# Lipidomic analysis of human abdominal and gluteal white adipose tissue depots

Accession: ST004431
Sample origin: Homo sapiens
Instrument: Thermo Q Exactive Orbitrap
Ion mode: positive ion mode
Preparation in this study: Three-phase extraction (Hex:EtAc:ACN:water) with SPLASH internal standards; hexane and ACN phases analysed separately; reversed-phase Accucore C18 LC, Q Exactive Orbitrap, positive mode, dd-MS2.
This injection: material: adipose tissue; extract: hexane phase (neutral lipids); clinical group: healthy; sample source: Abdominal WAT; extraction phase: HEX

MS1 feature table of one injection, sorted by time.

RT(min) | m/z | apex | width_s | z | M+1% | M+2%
1.52 | 278.8940 | 2.2e5 | 404 | - | - | -
1.52 | 384.2753 | 1.1e5 | 21 | - | - | -
1.52 | 684.5775 | 7.0e4 | 219 | - | - | -
1.52 | 312.2257 | 6.2e4 | 27 | - | - | -
1.52 | 652.4144 | 5.2e4 | 19 | - | - | -
1.52 | 598.5071 | 4.1e4 | 53 | - | - | -
1.57 | 293.1756 | 1.1e6 | 11 | 1 | 19 | -
1.57 | 312.2541 | 7.4e5 | 11 | - | - | -
1.57 | 338.2332 | 3.9e5 | 11 | - | - | -
1.57 | 265.2169 | 8.3e4 | 250 | - | - | -
1.57 | 340.2850 | 4.8e4 | 104 | - | - | -
1.57 | 294.8678 | 3.9e4 | 19 | - | - | -
1.61 | 358.2021 | 1.4e6 | 11 | 1 | 22 | -
1.61 | 335.1262 | 1.3e6 | 11 | 1 | 23 | -
1.61 | 313.1442 | 1.3e6 | 13 | 1 | 25 | -
1.61 | 351.1003 | 7.2e5 | 11 | - | - | -
1.61 | 329.2331 | 1.1e5 | 19 | - | - | -
1.61 | 284.9085 | 7.0e4 | 125 | - | - | -
1.61 | 301.2491 | 6.4e4 | 13 | - | - | -
1.66 | 302.3061 | 1.5e5 | 11 | - | - | -
1.66 | 372.2749 | 5.7e4 | 19 | - | - | -
1.66 | 419.2486 | 4.4e4 | 64 | - | - | -
1.70 | 269.2482 | 2.8e5 | 11 | - | - | -
1.70 | 294.2149 | 4.6e4 | 19 | - | - | -
1.79 | 267.1727 | 9.7e5 | 11 | - | - | -
1.79 | 532.3861 | 8.2e4 | 122 | - | - | -
1.79 | 602.9316 | 4.6e4 | 24 | - | - | -
1.79 | 373.2760 | 4.4e4 | 24 | - | - | -
1.79 | 740.6046 | 4.1e4 | 29 | - | - | -
1.83 | 324.2177 | 1.6e6 | 11 | 1 | 20 | -
1.83 | 317.1157 | 8.8e5 | 11 | - | - | -
1.83 | 255.2325 | 1.1e5 | 234 | - | - | -
1.83 | 337.2745 | 6.3e4 | 85 | - | - | -
1.83 | 894.8084 | 5.1e4 | 69 | - | - | -
1.83 | 358.2596 | 4.4e4 | 29 | - | - | -
1.88 | 421.2337 | 4.0e5 | 11 | - | - | -
1.88 | 444.3101 | 4.0e5 | 11 | - | - | -
1.88 | 273.1855 | 1.1e5 | 13 | - | - | -
1.88 | 486.8689 | 6.4e4 | 106 | - | - | -
1.88 | 435.8714 | 4.9e4 | 77 | - | - | -
1.88 | 426.3253 | 4.7e4 | 13 | - | - | -
1.88 | 766.6206 | 4.6e4 | 43 | - | - | -
1.88 | 388.3066 | 4.2e4 | 59 | - | - | -
1.92 | 336.1962 | 1.0e5 | 16 | - | - | -
1.97 | 444.3330 | 8.4e4 | 29 | - | - | -
1.97 | 386.2905 | 7.5e4 | 11 | - | - | -
1.97 | 295.8842 | 6.7e4 | 200 | - | - | -
1.97 | 732.5498 | 6.6e4 | 16 | - | - | -
1.97 | 257.1754 | 4.7e4 | 29 | - | - | -
2.01 | 688.5229 | 1.0e5 | 16 | - | - | -
2.01 | 400.3066 | 6.6e4 | 27 | - | - | -
2.05 | 644.4960 | 1.9e5 | 19 | 1 | 32 | -
2.05 | 293.1752 | 6.8e4 | 16 | - | - | -
2.05 | 652.4134 | 5.6e4 | 43 | - | - | -
2.10 | 600.4695 | 3.1e5 | 19 | 1 | 36 | -
2.10 | 294.8791 | 1.3e5 | 258 | - | - | -
2.10 | 722.5071 | 1.1e5 | 19 | - | - | -
2.14 | 678.4806 | 2.1e5 | 16 | 1 | 37 | -
2.14 | 418.8811 | 1.1e5 | 141 | - | - | -
2.14 | 389.1128 | 8.9e4 | 37 | - | - | -
2.14 | 297.0832 | 6.5e4 | 35 | - | - | -
2.14 | 411.0949 | 5.6e4 | 35 | - | - | -
2.14 | 402.3590 | 5.4e4 | 43 | - | - | -
2.14 | 279.0941 | 4.1e4 | 13 | - | - | -
2.14 | 275.2588 | 3.9e4 | 35 | - | - | -
2.19 | 556.4434 | 5.1e5 | 16 | 1 | 30 | -
2.19 | 634.4543 | 4.3e5 | 19 | 1 | 39 | -
2.19 | 340.2492 | 1.1e5 | 13 | - | - | -
2.19 | 331.0029 | 5.2e4 | 53 | - | - | -
2.19 | 312.2256 | 5.0e4 | 43 | - | - | -
2.19 | 508.3700 | 3.6e4 | 35 | - | - | -
2.19 | 867.7851 | 3.5e4 | 21 | - | - | -
2.23 | 590.4280 | 8.5e5 | 16 | 1 | 36 | -
2.23 | 512.4172 | 7.1e5 | 19 | 1 | 28 | -
2.23 | 279.1962 | 8.9e4 | 24 | - | - | -
2.23 | 325.2378 | 7.2e4 | 203 | - | - | -
2.28 | 468.3908 | 9.5e5 | 16 | 1 | 28 | -
2.28 | 425.2157 | 7.1e5 | 11 | - | - | -
2.28 | 403.2337 | 6.8e5 | 11 | - | - | -
2.28 | 448.2919 | 3.9e5 | 11 | - | - | -
2.28 | 304.8963 | 8.2e4 | 210 | - | - | -
2.28 | 447.8453 | 4.9e4 | 67 | - | - | -
2.32 | 273.1852 | 4.4e4 | 13 | - | - | -
2.32 | 404.3381 | 4.3e4 | 61 | - | - | -
2.32 | 317.8863 | 4.2e4 | 29 | - | - | -
2.32 | 391.8303 | 4.2e4 | 40 | - | - | -
2.37 | 424.3643 | 1.3e6 | 16 | 1 | 23 | -
2.37 | 816.5704 | 2.8e5 | 615 | - | - | -
2.37 | 323.2224 | 1.9e5 | 13 | - | - | -
2.37 | 305.9129 | 1.6e5 | 415 | - | - | -
2.37 | 287.2224 | 1.2e5 | 27 | - | - | -
2.37 | 598.4459 | 1.0e5 | 335 | - | - | -
2.37 | 466.3647 | 5.7e4 | 85 | - | - | -
2.37 | 277.1289 | 5.5e4 | 80 | - | - | -
2.37 | 252.2176 | 4.5e4 | 24 | - | - | -
2.37 | 738.6619 | 4.4e4 | 43 | - | - | -
2.37 | 372.0669 | 3.7e4 | 32 | - | - | -
2.41 | 380.3380 | 8.5e5 | 16 | 1 | 23 | -
2.41 | 641.4682 | 4.3e5 | 522 | - | - | -
2.41 | 363.3112 | 2.5e5 | 16 | - | - | -
2.41 | 441.3218 | 2.0e5 | 16 | - | - | -
2.41 | 463.3043 | 9.4e4 | 13 | - | - | -
2.41 | 376.3252 | 4.6e4 | 45 | - | - | -
2.41 | 447.3495 | 4.3e4 | 13 | - | - | -
2.45 | 376.3068 | 2.8e5 | 288 | - | - | -
2.45 | 486.3801 | 2.0e5 | 21 | 1 | 28 | -
2.45 | 419.2778 | 1.4e5 | 16 | - | - | -
2.45 | 293.2482 | 8.6e4 | 11 | - | - | -
2.45 | 764.6774 | 4.2e4 | 19 | - | - | -
2.50 | 397.2958 | 6.1e5 | 13 | 1 | 28 | -
2.50 | 336.3115 | 3.8e5 | 16 | 1 | 21 | -
2.50 | 442.3538 | 3.0e5 | 13 | 1 | 29 | -
2.50 | 340.2491 | 2.2e5 | 13 | - | - | -
2.50 | 329.2805 | 1.4e5 | 16 | - | - | -
2.50 | 368.2804 | 1.3e5 | 21 | - | - | -
2.50 | 271.1547 | 9.7e4 | 21 | - | - | -
2.50 | 379.8568 | 6.8e4 | 187 | - | - | -
2.50 | 356.2787 | 5.2e4 | 19 | - | - | -
2.50 | 271.1910 | 4.4e4 | 48 | - | - | -
2.54 | 398.3275 | 5.0e5 | 16 | 1 | 25 | -
2.54 | 329.1731 | 3.8e5 | 8 | - | - | -
2.54 | 307.1911 | 3.8e5 | 13 | - | - | -
2.54 | 598.5076 | 4.9e4 | 29 | - | - | -
2.59 | 388.2623 | 1.4e6 | 11 | - | - | -
2.59 | 375.2512 | 2.7e5 | 16 | - | - | -
2.59 | 861.6000 | 6.4e4 | 152 | - | - | -
2.59 | 363.8713 | 6.3e4 | 117 | - | - | -
2.59 | 916.7978 | 4.3e4 | 37 | - | - | -
2.59 | 448.3643 | 4.3e4 | 51 | - | - | -
2.59 | 793.6764 | 4.2e4 | 51 | - | - | -
2.63 | 729.5211 | 2.9e5 | 514 | - | - | -
2.63 | 331.2249 | 1.8e5 | 16 | - | - | -
2.63 | 326.2695 | 1.3e5 | 19 | - | - | -
2.63 | 560.4175 | 6.6e4 | 21 | - | - | -
2.63 | 440.3184 | 4.9e4 | 75 | - | - | -
2.68 | 311.2951 | 2.8e5 | 13 | - | - | -
2.68 | 356.3531 | 1.1e5 | 13 | - | - | -
2.68 | 688.5225 | 9.7e4 | 40 | - | - | -
2.68 | 491.8769 | 6.0e4 | 24 | - | - | -
2.68 | 297.2067 | 5.7e4 | 16 | - | - | -
2.68 | 287.1493 | 5.4e4 | 83 | - | - | -
2.68 | 517.3946 | 5.4e4 | 11 | - | - | -
2.72 | 644.4955 | 1.5e5 | 16 | - | - | -
2.72 | 299.2223 | 1.3e5 | 21 | - | - | -
2.72 | 549.3813 | 4.4e4 | 29 | - | - | -
2.76 | 552.4123 | 1.5e6 | 559 | 1 | 33 | -
2.76 | 508.3860 | 1.4e6 | 556 | 1 | 30 | 6
2.76 | 772.5441 | 4.2e5 | 564 | - | - | -
2.76 | 600.4692 | 2.1e5 | 16 | - | - | -
2.76 | 472.3645 | 1.6e5 | 21 | - | - | -
2.76 | 706.4541 | 1.1e5 | 11 | - | - | -
2.76 | 642.4717 | 1.0e5 | 256 | - | - | -
2.81 | 596.4386 | 1.4e6 | 687 | 1 | 34 | -
2.81 | 640.4648 | 1.2e6 | 562 | - | - | -
2.81 | 728.5177 | 6.8e5 | 564 | - | - | -
2.81 | 251.0474 | 6.2e5 | 13 | - | - | -
2.81 | 408.2309 | 3.6e5 | 13 | 1 | 21 | -
2.81 | 363.1724 | 8.5e4 | 13 | - | - | -
2.81 | 730.5240 | 8.4e4 | 197 | - | - | -
2.81 | 428.3380 | 8.1e4 | 19 | - | - | -
2.81 | 536.8926 | 7.7e4 | 93 | - | - | -
2.81 | 646.4544 | 5.2e4 | 45 | 2 | 93 | -
2.81 | 769.7112 | 4.5e4 | 29 | - | - | -
2.85 | 557.4459 | 1.1e5 | 16 | - | - | -
2.85 | 514.8794 | 6.9e4 | 144 | - | - | -
2.85 | 384.3117 | 6.2e4 | 11 | - | - | -
2.90 | 512.4171 | 4.0e5 | 24 | - | - | -
2.90 | 485.1139 | 8.1e4 | 19 | - | - | -
2.90 | 465.1288 | 5.9e4 | 19 | - | - | -
2.94 | 463.1319 | 2.3e5 | 29 | - | - | -
2.94 | 480.1586 | 1.3e5 | 27 | 1 | 46 | -
2.94 | 371.1021 | 9.4e4 | 43 | - | - | -
2.94 | 377.3105 | 6.2e4 | 160 | - | - | -
2.94 | 754.6199 | 4.6e4 | 21 | - | - | -
2.99 | 468.3909 | 5.6e5 | 19 | 1 | 25 | -
2.99 | 358.3687 | 5.1e5 | 61 | - | - | -
2.99 | 323.2223 | 1.8e5 | 13 | - | - | -
2.99 | 571.4622 | 1.3e5 | 133 | - | - | -
2.99 | 492.3648 | 1.1e5 | 149 | 2 | 55 | -
2.99 | 544.3864 | 1.1e5 | 29 | - | - | -
2.99 | 386.2903 | 6.8e4 | 11 | - | - | -
2.99 | 580.9181 | 6.5e4 | 72 | - | - | -
2.99 | 432.3332 | 5.4e4 | 130 | - | - | -
2.99 | 894.8079 | 4.8e4 | 27 | - | - | -
2.99 | 727.6286 | 4.5e4 | 82 | - | - | -
2.99 | 266.1734 | 4.4e4 | 29 | - | - | -
3.03 | 465.3629 | 3.0e5 | 527 | - | - | -
3.03 | 604.4434 | 2.8e5 | 11 | - | - | -
3.03 | 554.4192 | 1.0e5 | 242 | - | - | -
3.03 | 342.3738 | 5.0e4 | 77 | - | - | -
3.08 | 526.4328 | 5.7e5 | 173 | 1 | 30 | -
3.08 | 333.3006 | 1.7e5 | 133 | - | - | -
3.08 | 425.3677 | 1.5e5 | 16 | - | - | -
3.08 | 500.3597 | 1.5e5 | 13 | - | - | -
3.08 | 703.5412 | 6.9e4 | 160 | - | - | -
3.08 | 834.6154 | 5.8e4 | 80 | - | - | -
3.08 | 429.1230 | 5.2e4 | 51 | - | - | -
3.08 | 356.2789 | 4.9e4 | 13 | - | - | -
3.08 | 766.6204 | 4.6e4 | 16 | - | - | -
3.08 | 552.3946 | 4.2e4 | 21 | - | - | -
3.12 | 560.4172 | 5.5e5 | 13 | 1 | 31 | -
3.12 | 508.1901 | 1.3e5 | 27 | - | - | -
3.12 | 411.1730 | 1.1e5 | 43 | - | - | -
3.12 | 395.7906 | 6.7e4 | 122 | - | - | -
3.12 | 602.9311 | 6.0e4 | 77 | - | - | -
3.12 | 306.3006 | 5.8e4 | 48 | - | - | -
3.12 | 474.3438 | 5.0e4 | 62 | - | - | -
3.16 | 464.3597 | 1.1e6 | 546 | - | - | -
3.16 | 380.3380 | 5.7e5 | 16 | 1 | 20 | -
3.16 | 363.3111 | 2.7e5 | 16 | - | - | -
3.16 | 530.3703 | 1.5e5 | 11 | - | - | -
3.16 | 289.2744 | 1.3e5 | 91 | - | - | -
3.16 | 311.2570 | 1.2e5 | 104 | - | - | -
3.16 | 624.9442 | 6.8e4 | 69 | - | - | -
3.16 | 327.2022 | 5.0e4 | 40 | - | - | -
3.21 | 790.5900 | 9.3e4 | 168 | - | - | -
3.21 | 356.3895 | 6.8e4 | 104 | - | - | -
3.25 | 516.3911 | 6.8e5 | 13 | 1 | 28 | -
3.25 | 482.4065 | 6.3e5 | 197 | 1 | 26 | -
3.25 | 336.3115 | 5.4e5 | 16 | - | - | -
3.25 | 319.2849 | 5.4e5 | 16 | - | - | -
3.25 | 456.3331 | 1.5e5 | 11 | - | - | -
3.25 | 341.2694 | 1.0e5 | 218 | - | - | -
3.25 | 426.3251 | 5.8e4 | 32 | - | - | -
3.30 | 352.3218 | 1.7e5 | 16 | - | - | -
3.30 | 376.2705 | 1.2e5 | 24 | - | - | -
3.30 | 615.4875 | 1.0e5 | 160 | - | - | -
3.30 | 314.3424 | 4.7e4 | 21 | - | - | -
3.34 | 284.3319 | 9.0e5 | 200 | 1 | 22 | -
3.34 | 362.8666 | 1.3e5 | 394 | - | - | -
3.34 | 292.2852 | 1.1e5 | 11 | - | - | -
3.34 | 477.0978 | 9.2e4 | 319 | - | - | -
3.34 | 491.1132 | 8.7e4 | 178 | - | - | -
3.34 | 624.4426 | 7.0e4 | 75 | - | - | -
3.34 | 450.3222 | 6.1e4 | 43 | - | - | -
3.34 | 747.5675 | 5.6e4 | 37 | - | - | -
3.34 | 342.2281 | 5.3e4 | 43 | - | - | -
3.34 | 369.3847 | 5.3e4 | 45 | - | - | -
3.34 | 275.2011 | 4.8e4 | 138 | - | - | -
3.39 | 420.3331 | 7.5e5 | 554 | 1 | 27 | -
3.39 | 275.2587 | 4.1e5 | 13 | - | - | -
3.39 | 728.4898 | 2.3e5 | 11 | 1 | 50 | -
3.39 | 330.3373 | 2.3e5 | 181 | 1 | 22 | -
3.39 | 658.5117 | 2.1e5 | 261 | - | - | -
3.39 | 412.3065 | 1.6e5 | 11 | - | - | -
3.39 | 470.8536 | 6.9e4 | 152 | - | - | -
3.39 | 751.6297 | 6.2e4 | 208 | - | - | -
3.39 | 678.4791 | 5.7e4 | 51 | - | - | -
3.39 | 548.3477 | 5.7e4 | 93 | - | - | -
3.39 | 261.1120 | 4.8e4 | 107 | - | - | -
3.43 | 702.4955 | 1.6e6 | 13 | 1 | 41 | -
3.43 | 438.3801 | 7.8e5 | 112 | 1 | 27 | -
3.43 | 472.3645 | 7.8e5 | 11 | 1 | 28 | -
3.43 | 315.2327 | 5.6e5 | 8 | - | - | -
3.43 | 267.1234 | 2.5e5 | 13 | - | - | -
3.43 | 417.3021 | 2.3e5 | 540 | - | - | -
3.43 | 400.1824 | 1.4e5 | 168 | - | - | -
3.43 | 378.3219 | 1.2e5 | 19 | - | - | -
3.43 | 513.0960 | 6.3e4 | 99 | - | - | -
3.43 | 363.1725 | 4.9e4 | 21 | - | - | -
3.47 | 448.3400 | 7.6e4 | 117 | - | - | -
3.47 | 385.3796 | 6.3e4 | 16 | - | - | -
3.47 | 656.5832 | 5.9e4 | 165 | - | - | -
3.47 | 504.3212 | 5.7e4 | 128 | - | - | -
3.47 | 317.1156 | 5.3e4 | 53 | - | - | -
3.47 | 427.3901 | 4.9e4 | 27 | - | - | -
3.52 | 337.2356 | 1.4e6 | 11 | - | - | -
3.52 | 360.3116 | 1.0e6 | 13 | - | - | -
3.52 | 332.2802 | 4.5e5 | 13 | - | - | -
3.52 | 659.5149 | 8.3e4 | 136 | - | - | -
3.52 | 558.9054 | 6.7e4 | 179 | - | - | -
3.52 | 258.2071 | 4.9e4 | 24 | - | - | -
3.57 | 308.2802 | 6.8e4 | 155 | - | - | -
3.61 | 428.3384 | 6.4e5 | 11 | - | - | -
3.61 | 603.5359 | 6.0e4 | 157 | - | - | -
3.61 | 251.1648 | 5.7e4 | 30 | - | - | -
3.61 | 261.2221 | 5.0e4 | 13 | - | - | -
3.65 | 430.3904 | 4.0e5 | 19 | 1 | 25 | -
3.65 | 485.3618 | 2.1e5 | 16 | - | - | -
3.65 | 427.3584 | 1.2e5 | 11 | - | - | -
3.65 | 734.0218 | 5.9e4 | 19 | - | - | -
3.65 | 430.8548 | 4.9e4 | 125 | - | - | -
3.70 | 394.3537 | 5.9e5 | 138 | - | - | -
3.75 | 654.3336 | 7.2e5 | 138 | 1 | 36 | -
3.75 | 357.3119 | 3.2e5 | 11 | - | - | -
3.75 | 637.3066 | 2.2e5 | 170 | - | - | -
3.79 | 377.3272 | 1.4e5 | 181 | - | - | -
3.79 | 482.8568 | 4.9e4 | 19 | - | - | -
3.83 | 466.4268 | 1.7e5 | 13 | - | - | -
3.83 | 429.2621 | 7.1e4 | 99 | - | - | -
3.83 | 774.5506 | 6.4e4 | 160 | - | - | -
3.83 | 356.2899 | 5.8e4 | 181 | - | - | -
3.83 | 766.6208 | 5.4e4 | 21 | - | - | -
3.83 | 345.2646 | 5.1e4 | 48 | - | - | -
3.88 | 425.2310 | 1.7e6 | 11 | - | - | -
3.88 | 271.1910 | 1.7e6 | 11 | - | - | -
3.88 | 384.3117 | 3.2e5 | 13 | - | - | -
3.88 | 398.4003 | 1.3e5 | 13 | - | - | -
3.88 | 484.4376 | 1.1e5 | 11 | - | - | -
3.88 | 328.3581 | 1.1e5 | 115 | - | - | -
3.88 | 672.5265 | 1.0e5 | 24 | - | - | -
3.88 | 864.8031 | 6.0e4 | 35 | - | - | -
3.88 | 838.7495 | 6.0e4 | 198 | - | - | -
3.88 | 396.3681 | 5.8e4 | 19 | - | - | -
3.92 | 375.3227 | 3.4e5 | 168 | 1 | 22 | -
3.92 | 353.3424 | 2.6e5 | 16 | - | - | -
3.92 | 284.8706 | 1.4e5 | 527 | - | - | -
3.92 | 370.3691 | 7.7e4 | 16 | - | - | -
3.92 | 306.2433 | 5.6e4 | 35 | - | - | -
3.97 | 399.1790 | 6.1e5 | 290 | - | - | -
3.97 | 350.3273 | 3.6e5 | 115 | 1 | 20 | -
3.97 | 682.3648 | 3.4e5 | 176 | 1 | 40 | -
3.97 | 256.2641 | 2.7e5 | 19 | - | - | -
3.97 | 628.5001 | 1.4e5 | 40 | - | - | -
3.97 | 453.3439 | 9.2e4 | 163 | - | - | -
3.97 | 638.3101 | 7.0e4 | 78 | - | - | -
3.97 | 668.5477 | 5.8e4 | 24 | - | - | -
3.97 | 450.3220 | 5.6e4 | 16 | - | - | -
4.01 | 298.3475 | 2.2e5 | 104 | - | - | -
4.01 | 460.2941 | 5.7e4 | 19 | - | - | -
4.06 | 300.2904 | 5.0e5 | 519 | 1 | 23 | -
4.06 | 584.4745 | 1.9e5 | 50 | 1 | 32 | -
4.06 | 863.7913 | 6.1e4 | 187 | - | - | -
4.06 | 532.3861 | 6.0e4 | 64 | - | - | -
4.06 | 656.3404 | 6.0e4 | 40 | - | - | -
4.10 | 554.1776 | 8.2e5 | 21 | - | - | -
4.10 | 358.3688 | 5.8e5 | 74 | 1 | 27 | -
4.10 | 407.2846 | 5.1e5 | 322 | 1 | 16 | -
4.10 | 556.1752 | 2.2e5 | 21 | - | - | -
4.10 | 352.2467 | 2.1e5 | 391 | - | - | -
4.10 | 392.2655 | 2.0e5 | 205 | - | - | -
4.10 | 327.2172 | 8.6e4 | 54 | - | - | -
4.10 | 374.0640 | 6.9e4 | 48 | - | - | -
4.10 | 603.5357 | 5.9e4 | 16 | - | - | -
4.14 | 540.4483 | 2.8e5 | 96 | 1 | 33 | -
4.14 | 518.3704 | 2.4e5 | 13 | - | - | -
4.14 | 546.4019 | 2.1e5 | 19 | - | - | -
4.19 | 430.3903 | 3.6e5 | 32 | - | - | -
4.19 | 711.5067 | 1.1e5 | 128 | - | - | -
4.19 | 582.2090 | 9.8e4 | 16 | - | - | -
4.19 | 315.2730 | 6.0e4 | 200 | - | - | -
4.23 | 496.4222 | 4.1e5 | 58 | 1 | 26 | -
4.23 | 555.1781 | 4.0e5 | 21 | - | - | -
4.23 | 371.1021 | 2.8e5 | 21 | - | - | -
4.23 | 313.3666 | 1.1e5 | 487 | - | - | -
4.23 | 537.1511 | 1.0e5 | 16 | - | - | -
4.23 | 369.3848 | 6.4e4 | 24 | - | - | -
4.23 | 964.7169 | 6.3e4 | 13 | - | - | -
4.23 | 391.8301 | 6.1e4 | 123 | - | - | -
4.23 | 342.3740 | 5.7e4 | 59 | - | - | -
4.28 | 667.4804 | 2.3e5 | 93 | 2 | 70 | -
4.28 | 645.9691 | 2.0e5 | 114 | - | - | -
4.28 | 474.3073 | 1.6e5 | 160 | - | - | -
4.28 | 689.4938 | 1.5e5 | 104 | 2 | 94 | -
4.28 | 368.2207 | 1.0e5 | 165 | - | - | -
4.28 | 499.0802 | 7.6e4 | 181 | - | - | -
4.28 | 372.1670 | 6.6e4 | 149 | - | - | -
4.28 | 793.7135 | 6.2e4 | 45 | - | - | -
4.28 | 861.6001 | 5.2e4 | 29 | - | - | -
4.32 | 452.3958 | 4.6e5 | 69 | 1 | 26 | -
4.32 | 712.0086 | 9.9e4 | 85 | - | - | -
4.32 | 476.3599 | 8.1e4 | 171 | - | - | -
4.37 | 920.6899 | 8.1e4 | 88 | - | - | -
4.41 | 645.4675 | 3.2e5 | 93 | - | - | -
4.41 | 282.2799 | 1.1e5 | 114 | - | - | -
4.41 | 668.4847 | 9.1e4 | 19 | - | - | -
4.41 | 733.5203 | 8.3e4 | 69 | 2 | 80 | -
4.41 | 452.3384 | 6.8e4 | 50 | - | - | -
4.41 | 314.3423 | 5.4e4 | 29 | - | - | -
4.45 | 408.3695 | 4.8e5 | 40 | 1 | 25 | -
4.45 | 504.3248 | 4.5e5 | 11 | - | - | -
4.45 | 601.4410 | 3.8e5 | 99 | 2 | 69 | -
4.45 | 623.4544 | 3.2e5 | 104 | 2 | 75 | -
4.45 | 393.2910 | 1.8e5 | 16 | - | - | -
4.45 | 391.3424 | 1.1e5 | 24 | - | - | -
4.50 | 838.7498 | 7.5e4 | 21 | - | - | -
4.54 | 579.4281 | 4.0e5 | 122 | 2 | 72 | -
4.54 | 548.7297 | 1.7e5 | 85 | - | - | -
4.54 | 458.4216 | 1.4e5 | 11 | - | - | -
4.54 | 469.8640 | 1.1e5 | 117 | - | - | -
4.54 | 835.5872 | 8.0e4 | 34 | - | - | -
4.54 | 592.4204 | 7.1e4 | 40 | - | - | -
4.54 | 385.2757 | 7.0e4 | 58 | - | - | -
4.54 | 857.6011 | 7.0e4 | 21 | - | - | -
4.54 | 864.8027 | 6.8e4 | 34 | - | - | -
4.54 | 396.3680 | 6.3e4 | 11 | - | - | -
4.59 | 535.4019 | 4.5e5 | 85 | 2 | 53 | -
4.59 | 364.3429 | 4.5e5 | 16 | - | - | -
4.59 | 557.4148 | 4.2e5 | 109 | 2 | 63 | -
4.59 | 347.3164 | 2.8e5 | 13 | - | - | -
4.59 | 363.2936 | 2.7e5 | 114 | - | - | -
4.59 | 578.0805 | 1.2e5 | 64 | - | - | -
4.59 | 385.2355 | 9.4e4 | 82 | - | - | -
4.63 | 765.6453 | 6.9e4 | 237 | - | - | -
4.67 | 513.3888 | 3.5e5 | 112 | 2 | 60 | -
4.67 | 769.5486 | 3.3e5 | 82 | 2 | 86 | -
4.67 | 270.2798 | 1.8e5 | 45 | - | - | -
4.67 | 415.1068 | 8.3e4 | 178 | - | - | -
4.67 | 586.5425 | 7.6e4 | 186 | - | - | -
4.67 | 964.7163 | 7.3e4 | 19 | - | - | -
